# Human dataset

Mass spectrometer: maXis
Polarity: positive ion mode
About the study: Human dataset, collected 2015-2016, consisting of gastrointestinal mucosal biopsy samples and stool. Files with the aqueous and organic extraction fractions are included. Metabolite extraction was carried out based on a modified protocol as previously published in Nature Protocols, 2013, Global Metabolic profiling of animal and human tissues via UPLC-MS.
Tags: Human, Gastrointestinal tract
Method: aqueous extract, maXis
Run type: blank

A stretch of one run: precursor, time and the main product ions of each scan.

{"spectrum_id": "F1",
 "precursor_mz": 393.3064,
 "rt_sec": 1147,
 "mzs": [393.3049, 391.3375, 391.2120, 387.7520, 375.1738, 373.7468, 351.1534, 339.1922, 321.2202, 320.9780, 300.0833, 282.1778, 281.1797, 281.1035, 280.9469, 279.0078, 272.1608, 254.0529, 245.1221, 243.0135, 213.0434, 203.0890, 186.0602, 185.1206, 185.0800, 181.1662, 180.9710, 179.0109, 177.0747, 175.0438, 172.1107, 166.0524, 161.0951, 155.0054, 134.0991, 121.9686],
 "intensities": [100, 1, 1, 1, 1, 1, 1, 1, 1, 1, 1, 2, 7, 1, 1, 1, 1, 1, 1, 1, 1, 1, 1, 1, 1, 1, 1, 1, 1, 1, 1, 1, 1, 2, 2, 1]}

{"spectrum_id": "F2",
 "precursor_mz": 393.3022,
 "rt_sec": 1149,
 "mzs": [393.3018, 391.2864, 353.8889, 350.2896, 349.2279, 347.2271, 333.9846, 322.2557, 317.2390, 313.1666, 288.1358, 282.1785, 281.1766, 244.8456, 239.0024, 238.1673, 228.9961, 216.9937, 212.9163, 201.9383, 185.0590, 174.9919, 173.0751, 173.0123, 172.0908, 169.0455, 169.0169, 164.0841, 160.9823, 158.9973, 149.0248, 142.9718, 134.0998, 121.0278, 97.9734, 69.9909],
 "intensities": [100, 3, 2, 2, 3, 2, 2, 2, 2, 2, 2, 2, 16, 2, 2, 3, 2, 2, 2, 2, 2, 2, 3, 2, 3, 2, 2, 2, 2, 2, 6, 2, 4, 2, 3, 2]}

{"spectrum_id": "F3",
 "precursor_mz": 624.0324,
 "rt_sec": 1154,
 "mzs": [622.0289, 540.0052, 477.9886, 393.9696],
 "intensities": [100, 16, 6, 5]}

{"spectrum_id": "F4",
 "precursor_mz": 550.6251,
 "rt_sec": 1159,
 "mzs": [550.6286, 536.4222, 495.4253, 494.0095, 414.7148, 391.8170, 381.1560, 380.9241, 380.1409, 380.0556, 377.2243, 375.1040, 368.8207, 366.6861, 361.8869, 339.1701, 300.8416, 298.3462, 288.2609, 275.1273, 272.1286, 256.8238, 255.2209, 254.8336, 245.8953, 242.8471, 218.9660, 212.8560, 180.9830, 174.9556, 171.0420, 158.9617, 156.0356, 147.1236, 138.1277, 124.0409],
 "intensities": [100, 7, 7, 7, 8, 7, 11, 7, 7, 8, 7, 10, 8, 8, 7, 8, 11, 12, 8, 13, 7, 7, 7, 7, 7, 7, 7, 7, 7, 7, 7, 6, 7, 8, 9, 7]}

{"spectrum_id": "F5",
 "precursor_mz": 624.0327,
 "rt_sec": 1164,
 "mzs": [622.0293, 558.0151, 540.0054, 477.9884],
 "intensities": [100, 5, 11, 6]}

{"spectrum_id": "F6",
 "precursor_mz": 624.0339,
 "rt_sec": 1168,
 "mzs": [622.0292, 558.0157, 540.0058, 477.9891, 393.9705],
 "intensities": [100, 5, 14, 7, 5]}

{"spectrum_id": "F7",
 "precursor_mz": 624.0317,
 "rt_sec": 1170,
 "mzs": [622.0289, 558.0144, 540.0051, 477.9877],
 "intensities": [100, 5, 14, 6]}

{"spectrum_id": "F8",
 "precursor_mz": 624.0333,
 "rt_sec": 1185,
 "mzs": [622.0291, 540.0042, 477.9889],
 "intensities": [100, 12, 4]}

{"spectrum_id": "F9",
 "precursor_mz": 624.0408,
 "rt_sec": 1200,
 "mzs": [622.0380, 558.0234, 540.0132, 477.9951],
 "intensities": [100, 4, 12, 5]}
